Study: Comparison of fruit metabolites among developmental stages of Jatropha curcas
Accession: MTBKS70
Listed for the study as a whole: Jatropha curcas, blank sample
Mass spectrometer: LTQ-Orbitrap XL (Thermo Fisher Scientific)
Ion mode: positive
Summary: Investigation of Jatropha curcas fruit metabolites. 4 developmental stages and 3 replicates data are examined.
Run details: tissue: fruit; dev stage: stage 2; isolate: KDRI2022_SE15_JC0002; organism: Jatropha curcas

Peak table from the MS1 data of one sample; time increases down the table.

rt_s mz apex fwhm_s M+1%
2010 264.159 1.8e5 11 20
2012 304.284 1.5e5 13 15
2017 437.257 8.3e4 16 -
2019 275.200 1.8e5 24 19
2019 1118.723 1.7e5 507 64
2019 1028.039 1.4e5 96 -
2021 288.290 3.4e5 9 16
2021 453.280 2.3e5 98 11
2021 338.277 1.5e5 93 -
2021 467.240 8.7e4 13 23
2023 244.263 4.7e5 13 15
2024 473.206 1.1e5 100 -
2028 309.206 7.0e4 16 -
2030 337.274 6.2e5 105 -
2030 316.285 2.5e5 11 20
2030 1028.540 9.6e4 85 -
2032 457.232 2.4e5 115 -
2032 235.185 9.9e4 70 20
2032 235.175 8.8e4 49 -
2034 870.498 1.8e5 69 -
2035 237.102 9.6e4 98 -
2037 1027.537 1.4e5 87 -
2037 447.214 1.4e5 14 28
2039 869.494 3.6e5 73 -
2039 275.200 1.8e5 13 16
2039 360.274 1.3e5 24 -
2039 307.227 1.0e5 9 16
2039 777.491 7.8e4 14 49
2041 325.237 8.2e4 9 -
2041 365.230 7.4e4 13 -
2043 304.285 4.8e5 11 20
2046 360.238 7.2e4 13 21
2048 643.238 9.1e4 15 34
2050 349.237 3.5e5 11 22
2050 407.240 2.3e5 11 18
2050 430.316 1.2e5 11 25
2050 367.248 6.8e4 13 24
2050 458.236 6.6e4 89 -
2050 416.301 6.5e4 11 -
2052 205.143 3.5e5 11 8
2052 227.125 9.9e4 11 -
2052 222.170 6.5e4 15 -
2061 316.284 4.3e5 11 19
2065 311.222 5.3e5 13 17
2065 329.232 2.0e5 13 23
2065 351.214 8.0e4 13 15
2066 293.211 1.3e5 15 -
2068 244.263 1.1e5 11 19
2068 552.330 1.1e5 11 23
2068 235.175 7.0e4 25 -
2068 439.269 6.8e4 11 23
2072 112.087 8.3e4 323 -
2072 349.237 6.6e4 13 24
2074 343.296 2.1e5 11 26
2074 1140.655 1.1e5 360 -
2076 407.240 1.5e5 14 27
2077 345.060 1.8e5 13 18
2077 324.217 1.5e5 13 19
2077 430.316 9.0e4 13 20
2079 304.285 1.1e5 13 21
2090 235.186 8.1e4 82 23
2090 235.175 7.7e4 36 -
2090 464.421 6.9e4 13 27
2095 439.269 6.8e4 13 44
2099 509.287 1.6e5 35 29
2102 199.133 1.6e5 13 10
2102 643.238 9.2e4 26 37
2106 228.269 1.4e5 15 17
2108 309.206 1.5e5 11 16
2110 223.064 1.3e5 13 -
2110 407.240 9.6e4 13 19
2111 402.285 6.6e4 13 20
2113 235.186 8.1e4 113 -
2115 167.078 7.5e4 11 23
2123 431.219 1.5e5 15 22
2125 235.175 8.7e4 32 -
2128 625.275 7.2e4 884 -
2134 291.195 2.9e5 13 18
2138 250.178 8.0e4 24 21
2139 1139.652 1.4e5 371 -
2141 546.278 9.6e4 412 -
2145 541.281 3.5e5 409 -
2145 318.300 2.7e5 13 17
2155 295.190 7.1e4 9 16
2157 429.203 7.7e4 15 25
2158 540.946 7.2e5 407 -
2158 447.214 2.1e5 17 21
2162 225.148 6.4e5 13 14
2164 173.153 1.8e5 8 -
2170 249.212 7.5e4 17 -
2172 173.154 2.5e5 15 16
2172 115.112 8.6e4 19 -
2174 280.248 5.9e5 21 18
2174 287.162 4.0e5 21 15
2174 249.200 7.9e4 17 -
2179 333.204 5.3e5 12 21
2179 349.177 2.9e5 14 -
2181 356.279 2.4e5 14 20
2181 342.264 2.2e5 12 27
2183 715.330 1.9e5 14 35
2183 335.258 1.2e5 12 24
2183 366.150 1.2e5 10 30
2185 699.356 5.3e5 12 34
2185 515.321 3.6e5 12 28
2185 407.240 3.2e5 14 26
2185 358.164 2.0e5 12 35
2185 402.285 1.4e5 12 26
2185 350.175 1.1e5 12 30
2185 423.214 8.5e4 12 14
2185 349.237 8.5e4 12 23
2185 696.348 7.7e4 6 -
2185 1370.769 7.6e4 8 69
2187 291.195 2.4e5 12 18
2198 235.186 6.6e4 88 -
2200 269.175 8.7e4 10 16
2204 409.256 1.5e5 15 21
2205 1123.678 5.5e5 366 69
2205 254.093 1.1e5 10 -
2205 254.095 9.6e4 13 -
2205 158.154 7.3e4 12 -
2205 253.113 7.1e4 13 -
2207 253.078 5.5e5 11 25
2207 367.248 1.2e5 13 -
2207 254.082 9.1e4 11 -
2209 253.093 5.4e5 9 16
2209 407.240 1.8e5 8 26
2209 253.096 1.7e5 15 23
2209 253.071 1.6e5 9 16
2209 253.101 1.3e5 11 20
2209 253.105 1.2e5 9 15
2209 253.069 7.9e4 15 -
2209 253.111 6.9e4 9 -
2210 299.201 8.9e4 9 -
2212 463.233 3.1e5 12 23
2212 253.073 2.2e5 16 -
2212 253.109 9.6e4 11 -
2212 494.288 6.7e4 9 -
2213 433.235 3.9e5 12 24
2216 403.228 7.2e5 20 41
2216 396.234 9.6e4 20 -
2216 317.211 9.1e4 14 -
2216 767.599 8.2e4 17 65
2218 411.215 3.4e5 21 45
2218 395.240 3.4e5 21 36
2218 778.989 1.7e5 17 48
2218 767.410 1.2e5 12 -
2218 1199.732 7.4e4 12 84
2218 1171.230 7.3e4 12 -
2219 812.561 5.0e5 15 46
2219 767.477 4.7e5 14 47
2219 768.526 3.1e5 12 22
2219 767.433 2.1e5 15 51
2219 1193.664 1.6e5 20 146
2219 1178.213 1.5e5 14 33
2219 1375.778 1.3e5 18 86
2219 767.609 1.2e5 10 43
2219 1170.728 1.2e5 15 -
2219 768.459 1.2e5 10 -
2219 749.490 1.1e5 14 49
2219 1178.715 1.1e5 12 39
2219 767.578 1.1e5 15 -
2219 767.394 1.0e5 15 42
2219 868.588 9.0e4 12 54
2219 767.354 6.8e4 12 34
2221 1169.725 1.7e5 14 126
2221 170.445 1.4e5 9 -
2221 170.557 1.1e5 9 -
2221 302.269 9.9e4 12 -
2221 768.591 7.2e4 12 -
2221 404.232 6.6e4 20 -
2222 786.476 5.0e5 17 81
2222 767.547 3.4e5 11 29
2222 794.463 2.3e5 17 95
2222 767.570 2.3e5 12 22
2222 767.441 2.3e5 11 47
2222 384.255 1.9e5 14 28
2222 767.426 1.9e5 11 48
2222 768.572 1.1e5 11 -
2222 1001.677 1.1e5 17 56
2222 1150.752 1.0e5 9 132
2222 767.400 1.0e5 9 42
2224 798.545 3.3e5 17 47
2224 767.449 1.8e5 15 -
2224 1177.712 1.3e5 12 -
2224 1195.168 1.1e5 18 -
2224 1161.736 9.7e4 12 81
2224 731.474 8.0e4 9 -
2224 767.370 7.7e4 11 -
2224 854.572 7.6e4 12 44
2225 778.488 1.9e5 17 -
2227 353.269 2.8e5 11 24
2227 1201.747 1.8e5 11 55
2228 694.401 4.2e5 10 33
2228 677.375 2.1e5 11 48
2228 515.322 1.8e5 11 31
2230 699.356 8.3e4 10 39
2237 643.418 3.1e5 9 37
2237 349.177 2.5e5 20 19
2237 271.188 2.3e5 115 14
2237 356.279 1.6e5 11 24
